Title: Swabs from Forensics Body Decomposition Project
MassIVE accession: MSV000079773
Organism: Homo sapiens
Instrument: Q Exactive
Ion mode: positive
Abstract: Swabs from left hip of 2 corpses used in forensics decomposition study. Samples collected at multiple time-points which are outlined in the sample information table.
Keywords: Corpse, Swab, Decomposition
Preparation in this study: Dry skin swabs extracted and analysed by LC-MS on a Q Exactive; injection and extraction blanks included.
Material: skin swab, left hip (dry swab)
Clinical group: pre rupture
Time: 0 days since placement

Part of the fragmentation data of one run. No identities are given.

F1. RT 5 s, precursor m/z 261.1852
strong (>30%): 261.1847 155.9746
medium (5-30%): 205.1257 177.9854 154.9692 149.0232
weak (<5%): 239.9870 229.8650 178.9917 166.8213 161.9865 151.1803 150.0276 137.9652 131.9754 116.0542

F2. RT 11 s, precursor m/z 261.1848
strong (>30%): 261.1847
medium (5-30%): 205.1257 149.0254
weak (<5%): 258.2322 199.9087 163.1134 116.9529 116.0539 88.0234

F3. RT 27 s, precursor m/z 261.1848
strong (>30%): 261.1847
medium (5-30%): 149.0252 116.0540
weak (<5%): 249.1155 205.1244 121.1267

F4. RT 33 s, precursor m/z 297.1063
strong (>30%): 251.1022 182.0812 165.0547 136.0757 110.0728
medium (5-30%): 293.0011 279.1390 252.1086 216.0660 166.0606 156.0791 152.0570 147.0460 146.0616 139.0519 137.0809 123.0443 121.0414 119.0509 88.0398 87.0454 85.0403

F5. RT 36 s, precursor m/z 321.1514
strong (>30%): 321.1518 303.1410 277.0955
medium (5-30%): 304.1462 293.0000 277.0671 260.1182 253.0658 251.0805 233.0691 218.1417 207.0538 189.0436 163.0277
weak (<5%): 303.1087 294.0042 274.9932 261.1257 195.0630 132.1036 120.0821 86.0975

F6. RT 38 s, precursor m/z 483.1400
strong (>30%): 411.2100 305.1569 253.0656
medium (5-30%): 483.1467 412.2214 254.0734 156.0781 140.0695
weak (<5%): 330.8592 168.0825 110.0725

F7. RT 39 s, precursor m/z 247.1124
strong (>30%): 247.1144 215.0889
medium (5-30%): 216.0923 201.1233 166.0862 132.1020 88.0410 86.0981
weak (<5%): 229.1185 217.0939 212.0918 202.1266 187.1078 184.0966 183.1127 155.1174 141.1022 133.1057 124.0871 110.0240 103.0393 87.1014

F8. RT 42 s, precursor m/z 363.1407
strong (>30%): 303.1411 169.0261 133.0860 124.9999 89.0602
medium (5-30%): 304.1487 297.0917 243.1244 239.0886 213.0554 177.1123 149.0250 98.9853 86.0977
weak (<5%): 319.1185 275.0931 257.0816 142.9398 140.0694 126.0042 90.0640 87.0451

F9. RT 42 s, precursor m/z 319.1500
strong (>30%): 303.1413 259.1150
medium (5-30%): 260.1184 259.0899
weak (<5%): 303.1084 293.0060 275.0833 259.0773 216.1259 207.0570 156.0767 110.0728 86.0971

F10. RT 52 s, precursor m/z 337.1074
strong (>30%): 337.1103 291.0746
medium (5-30%): 221.0732 177.0460 120.0825
weak (<5%): 315.8876 265.0626 257.9549 251.0845 233.0711 195.0561 133.0181 110.0726 100.1133 87.0461

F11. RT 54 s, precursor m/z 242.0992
strong (>30%): 160.0968 105.0338 89.0602
medium (5-30%): 223.1108 218.9987 203.0252 198.0234 182.0814 175.0078 156.9968 154.9812 154.0496 135.0925 133.0874 91.0655 90.0645
weak (<5%): 172.9911 161.1018 110.0726 95.0867 84.9608 84.0458

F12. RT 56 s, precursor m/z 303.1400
strong (>30%): 303.1408 273.0940
medium (5-30%): 277.0319 159.1148 145.0626 132.1036 86.0978
weak (<5%): 287.9991 285.0780 263.9074 253.8856 240.1376 226.8965 189.1251 187.1094 173.0580 144.0826 143.1195 131.0742 130.0668 127.0519 111.1179

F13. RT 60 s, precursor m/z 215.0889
strong (>30%): 215.0889
medium (5-30%): 193.9476 192.9512 176.9382 157.0260 84.9602
weak (<5%): 204.9362 198.0466 194.9516 192.0569 188.0612 173.1097 158.9302 144.0818 135.1180 120.9822 110.0723 102.9718 97.0661 95.0865 84.0455 81.0713

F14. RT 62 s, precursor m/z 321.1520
strong (>30%): 321.1516 303.1410 277.0955
medium (5-30%): 304.1445 251.0800 233.0693 207.0538 163.0275
weak (<5%): 305.1466 295.1061 289.1254 280.1749 275.0793 189.0432 181.0375 145.0166 87.0441

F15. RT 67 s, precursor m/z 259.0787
strong (>30%): 236.9877 187.0576
medium (5-30%): 254.9977 243.0877 237.9119 198.1152 188.0611 167.0835 132.1020 130.0514 113.9651 86.0969 84.0458
weak (<5%): 244.1216 237.9942 236.9530 147.1146 130.0876 129.1037 114.0928 95.0619 84.9607

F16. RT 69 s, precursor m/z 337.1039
strong (>30%): 166.0866 120.0810
medium (5-30%): 321.1483 319.1232 314.8803 291.0786 223.1103 220.1452 209.0244 177.1030 129.1036 127.0515 110.0724 104.8679 103.0403

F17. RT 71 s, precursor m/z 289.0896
strong (>30%): 289.0891 259.1149
medium (5-30%): 231.0837
weak (<5%): 279.0636 273.0935 267.8830 261.0542 256.9405 248.9011 232.0888 158.1174 90.9772

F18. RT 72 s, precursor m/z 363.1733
strong (>30%): 303.1410
medium (5-30%): 304.1449 303.1084
weak (<5%): 363.1691 319.1106 305.1494 251.0818 233.0723 149.0246 140.0698

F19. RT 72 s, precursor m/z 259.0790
strong (>30%): 259.0829 187.0575
medium (5-30%): 254.9983 236.9874 188.0611 132.1018 86.0970
weak (<5%): 244.1221 243.0874 237.9120 217.9621 198.1146 194.9456 187.0345 147.1144 129.1029 114.0928 113.9647 95.0616 84.0820 84.0458

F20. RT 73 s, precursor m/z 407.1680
strong (>30%): 169.0258 133.0859 124.9999 89.0602
medium (5-30%): 347.1726 301.1095 287.1511 257.0803 213.0552 177.1143 98.9855 90.0643
weak (<5%): 329.9706 327.1401 275.0924 256.2968 231.0654 183.1146 142.9396 110.0725 87.0452 84.0455

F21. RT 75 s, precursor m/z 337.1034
strong (>30%): 166.0864 120.0824
medium (5-30%): 318.1284 282.8970 270.8238 209.0255 166.1408 145.0621 127.0513 83.9081 80.8857

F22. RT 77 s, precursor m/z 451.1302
strong (>30%): 451.1306 349.1832
medium (5-30%): 350.1873 331.1750 169.0284 133.0876 125.0000 89.0602
weak (<5%): 257.0819 177.1136 120.0818

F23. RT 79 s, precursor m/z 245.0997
strong (>30%): 245.0993 114.0916
medium (5-30%): 239.0261 158.1197 144.0827 124.0886
weak (<5%): 241.0035 240.0316 228.9167 213.0755 204.9309 200.9225 170.0623 136.0769 121.0293 115.0958 86.0979 85.0295 84.9608 84.0822 84.0456 81.0711

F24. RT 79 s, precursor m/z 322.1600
strong (>30%): 304.1446 303.1411
medium (5-30%): 322.1570 305.1461
weak (<5%): 304.1119 303.1086 303.0933 280.1761 277.1003 233.0729 207.0572 163.0298 86.0613

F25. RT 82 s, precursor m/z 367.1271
strong (>30%): 321.1217
medium (5-30%): 322.1251 277.0956 251.0797 233.0693 207.0538
weak (<5%): 324.2016 323.1301 278.0992 259.0898 234.0765 233.0485 208.0604 189.0434 163.0276

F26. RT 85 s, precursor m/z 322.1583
strong (>30%): 304.1445 303.1411
medium (5-30%): 322.1567 305.1462
weak (<5%): 304.1114 304.0963 277.1001 251.0843 233.0696 207.0570

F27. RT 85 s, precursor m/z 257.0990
strong (>30%): 257.0991 140.0681
medium (5-30%): 196.0944
weak (<5%): 252.9225 239.0288 234.9950 234.9562 234.9111 228.9160 218.9317 218.8860 217.9617 197.1006 194.9463 141.0733 133.0873 122.0594 110.0730 105.0348 89.0611 84.9610 84.0819

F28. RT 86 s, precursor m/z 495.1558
strong (>30%): 495.1528 393.2088
weak (<5%): 394.2201 338.1850 271.2382 133.0873 89.0610

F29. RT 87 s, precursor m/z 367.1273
strong (>30%): 321.1218
medium (5-30%): 322.1251 277.0955 251.0799 233.0694 207.0539 163.0278
weak (<5%): 324.2010 323.1249 278.0994 277.0683 259.0897 252.0875 234.0765 233.0487 189.0463 181.0399 145.0192 87.0452 86.0615

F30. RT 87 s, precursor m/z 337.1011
strong (>30%): 319.1325 318.1268 238.8542 193.0974 185.0783 185.0618 166.0879 120.0818 110.0724 97.9121 86.0615

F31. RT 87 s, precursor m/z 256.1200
strong (>30%): 196.0973 140.0681
medium (5-30%): 250.9427 239.1530 234.9567 232.9280 200.9212 197.1018 141.0734 122.0580 110.0729 89.0601 84.9610
weak (<5%): 252.9222 218.9309 204.9353 195.1399 181.0860 179.0839 176.9401 133.0875 89.0558

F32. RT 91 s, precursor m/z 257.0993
strong (>30%): 257.0990
medium (5-30%): 196.0942 140.0681
weak (<5%): 252.9216 239.1515 234.9561 228.9164 197.1021 182.0900 141.0733 133.0870 122.0592 110.0725 89.0612 86.0976 84.9606

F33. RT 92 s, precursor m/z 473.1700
strong (>30%): 473.1760 393.2090
medium (5-30%): 455.1650 394.2135 391.2010 375.2065 86.0980
weak (<5%): 456.1759 395.2218 367.1165 349.1881 247.1312 229.1213 214.1215 201.1257 186.1259 171.1145 148.0620 143.1190 130.0024 110.0726

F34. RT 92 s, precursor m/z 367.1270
strong (>30%): 321.1218
medium (5-30%): 322.1250 277.0956 251.0798 233.0695 207.0538 163.0277
weak (<5%): 324.2009 323.1246 278.0991 259.0849 252.0878 234.0733 233.0478 208.0581 189.0432 181.0385 145.0170 119.0022

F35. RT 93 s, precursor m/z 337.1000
strong (>30%): 305.1465 304.1448
medium (5-30%): 303.1450 293.0741 249.0456
weak (<5%): 318.1288 315.0591 306.1538 263.0622 248.0370 233.0712 209.0240 156.0786 145.0995 139.0520 130.0508 120.0818 110.0725 103.0408 89.0609 86.0972 86.0606

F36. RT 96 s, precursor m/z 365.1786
strong (>30%): 365.1780 347.1673 321.1216
medium (5-30%): 348.1707 324.2012 277.0956 251.0804 233.0695 207.0538
weak (<5%): 349.1725 319.1047 189.0431 173.0905 166.0858 163.0260 133.0846 120.0793 110.0705 89.0587 87.0430 86.0961 86.0591

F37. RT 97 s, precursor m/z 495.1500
strong (>30%): 495.1534 393.2090
medium (5-30%): 394.2126 375.1999 169.0283 133.0859 125.0000 89.0602
weak (<5%): 479.2227 415.1995 393.1620 376.2067 338.1878 257.0816 213.0549 178.1255 177.1144 177.0993 142.9396 135.0130 113.0611 87.0454

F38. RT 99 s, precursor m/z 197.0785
strong (>30%): 197.0815 139.0750 123.0434
medium (5-30%): 193.9495 175.0303 174.9851 161.0658 160.0591 140.0468 136.0774 126.9570 125.0210 125.0041 123.0821 100.0771 95.0870 95.0505 93.0713 87.0455 84.9612 83.0110 81.0710

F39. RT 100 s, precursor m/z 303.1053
strong (>30%): 303.1045 231.0838
weak (<5%): 287.1103 281.0367 275.1099 259.0788 245.0995 245.0452 239.0274 239.0054 238.0116 237.0103 232.0870 221.0155 220.0026 218.9994 217.1046 201.0184 173.0783 156.0765 81.0705

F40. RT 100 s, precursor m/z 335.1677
strong (>30%): 335.1672 303.1411
medium (5-30%): 304.1444
weak (<5%): 305.1459

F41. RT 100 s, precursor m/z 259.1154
strong (>30%): 259.1149
medium (5-30%): 237.0143 188.0707
weak (<5%): 243.1233 237.9120 236.9891 218.9998 199.0598 194.9444 173.0504 170.0600 155.0389 147.1144 145.0776 144.0824 129.1036 120.0823 95.0619 86.0977 84.9608 84.0821 81.0712

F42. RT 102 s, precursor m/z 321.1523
strong (>30%): 321.1521 303.1413
medium (5-30%): 304.1447 103.0375
weak (<5%): 305.1470 237.0098 218.9991 189.0724 188.0699 147.0633 133.0840 103.0453 89.0584 87.0428 81.0687

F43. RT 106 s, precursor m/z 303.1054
strong (>30%): 231.0837
medium (5-30%): 245.0459 232.0871
weak (<5%): 287.1143 275.1149 245.1020 237.0140 233.0931 219.0002 203.0351 201.0220 183.0807 171.1155 156.0790 143.1177 110.0725 86.0979 81.0712

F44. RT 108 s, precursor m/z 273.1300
strong (>30%): 273.1304
weak (<5%): 250.9422 243.0866 232.9318 144.0808

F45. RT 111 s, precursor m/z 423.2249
strong (>30%): 423.2212
medium (5-30%): 405.1730
weak (<5%): 407.1841 406.1766 382.2119 347.1730 86.0970

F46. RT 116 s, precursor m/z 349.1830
strong (>30%): 349.1829
weak (<5%): 333.1534 331.1403 277.1170 276.1166 209.1178 207.0565 156.0783 120.0823 110.0729 89.0610 87.0446 86.0977

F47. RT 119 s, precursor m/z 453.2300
strong (>30%): 453.2303 435.2197 409.1740
medium (5-30%): 436.2232 412.2538 365.1478 277.0957 251.0798 233.0693
weak (<5%): 437.2259 413.2653 393.2073 321.1216 303.1100 259.0850 207.0538 189.0432 163.0278 133.0858 89.0590 87.0434 86.0593

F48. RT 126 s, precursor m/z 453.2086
strong (>30%): 453.2096
weak (<5%): 435.2198 395.2145 394.2120 277.1012 233.0699

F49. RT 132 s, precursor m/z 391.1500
strong (>30%): 319.1360 149.0233
medium (5-30%): 333.1519 320.1390 261.1306 167.0339 150.0267
weak (<5%): 363.1686 345.1580 321.1452 319.0834 180.0796 131.0855 89.0611

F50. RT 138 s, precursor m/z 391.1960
strong (>30%): 391.1938 149.0232
weak (<5%): 331.1722 331.0830 271.1294 271.0607 167.0338 150.0266 135.0110 133.0856 89.0601 86.0967

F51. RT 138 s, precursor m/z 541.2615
strong (>30%): 541.2620
weak (<5%): 523.2730

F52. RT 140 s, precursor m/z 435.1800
strong (>30%): 363.1621
medium (5-30%): 389.1782 377.1768 375.2057 364.1656 305.1623 120.0809 89.0611
weak (<5%): 407.1906 390.1883 378.1869 365.1738 363.1196 306.1650 305.1229 275.1145 133.0875 116.0722 87.0455

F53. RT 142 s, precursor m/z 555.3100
strong (>30%): 555.3025 523.2720
medium (5-30%): 524.2750
weak (<5%): 525.2796 497.2543 159.1184 133.0873 89.0611 87.0454 79.0554

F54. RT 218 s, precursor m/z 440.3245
strong (>30%): 245.1250 215.1316 175.1357 163.1507 133.0880 121.0773 117.0929 115.0772 89.0613
medium (5-30%): 381.1899 243.1093 233.1749 231.1634 161.1351 131.0722 121.1032 119.0874 107.0873 97.0665 95.0873 87.0457 81.0714

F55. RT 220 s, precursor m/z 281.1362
strong (>30%): 281.1358 221.1147
medium (5-30%): 222.1176 183.1743 139.1117 121.1029 98.9857 95.0871 89.0611 81.0712
weak (<5%): 223.1343 221.0839 199.1361 140.1168 133.0876 123.1183 113.0975 109.1027 97.1027 93.0713 85.0661 83.0869

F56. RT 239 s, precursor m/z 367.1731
strong (>30%): 307.1572 307.1201
medium (5-30%): 309.1663 308.1610 308.1236 247.1351 247.0984 165.1300 147.1189 123.0824 107.0873 105.0717 95.0872 93.0716 81.0714
weak (<5%): 307.0839 249.1506 149.1328 123.1189 121.1030 83.0507 79.0549

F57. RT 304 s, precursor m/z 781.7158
strong (>30%): 270.3151
medium (5-30%): 271.3184 200.2371
weak (<5%): 201.2404 186.2214 133.0860 89.0602 87.0445

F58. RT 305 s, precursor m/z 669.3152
strong (>30%): 357.1467
medium (5-30%): 669.3087 609.2874 549.2648 489.2429 429.2220 358.1497 133.0858 89.0602
weak (<5%): 610.2903 369.2023 227.1791 171.1166 157.1010 145.1011 131.0855 119.0856 105.0702 95.0859 93.0703 91.0546 87.0446

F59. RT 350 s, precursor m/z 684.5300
strong (>30%): 297.2784
medium (5-30%): 298.2817 133.0859 89.0602
weak (<5%): 299.2854 283.2629 177.1120 87.0445 85.1017

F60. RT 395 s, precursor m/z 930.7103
strong (>30%): 367.3568
medium (5-30%): 368.3601 133.0860 89.0602
weak (<5%): 930.7069 411.3830 369.3636 177.1121 131.0703 109.1015 97.1016 95.0860 90.0634 87.0446 85.1017 83.0862 81.0704
